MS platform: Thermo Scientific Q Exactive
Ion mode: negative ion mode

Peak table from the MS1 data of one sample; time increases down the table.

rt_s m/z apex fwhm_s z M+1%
88 226.996 6.6e4 4 - -
88 250.048 4.9e4 5 - -
88 138.056 4.5e4 14 - -
89 126.905 2.4e5 12 - -
89 252.942 1.6e5 16 - -
89 246.008 1.2e5 15 - -
89 194.956 1.1e5 17 - -
89 276.978 7.9e4 7 - -
89 162.906 7.5e4 8 - -
89 173.004 7.3e4 12 - -
89 254.938 6.8e4 17 - -
89 178.859 6.8e4 8 - -
89 429.166 6.2e4 10 - -
89 317.059 6.1e4 6 - -
89 428.172 5.9e4 12 - -
89 153.982 5.4e4 12 - -
89 170.829 4.9e4 11 - -
89 154.881 4.5e4 17 - -
89 261.098 3.6e4 5 - -
89 122.061 3.4e4 2 - -
89 128.892 2.4e5 19 - -
89 173.829 1.2e5 15 - -
89 319.056 7.2e4 8 - -
89 188.035 6.7e4 24 - -
89 132.946 5.1e4 21 - -
89 154.934 4.8e4 17 - -
89 132.993 4.8e4 8 - -
89 208.935 3.9e4 12 - -
90 130.957 1.3e5 8 - -
90 82.030 8.9e4 53 - -
90 214.988 6.3e4 10 - -
90 177.092 3.6e4 39 - -
90 130.996 2.7e5 14 - -
90 150.887 1.2e5 15 - -
90 144.992 4.2e4 11 - -
90 144.075 3.9e4 19 - -
90 188.955 3.8e4 4 - -
90 187.134 3.5e4 14 - -
91 152.884 1.3e5 16 - -
91 227.023 1.2e5 10 - -
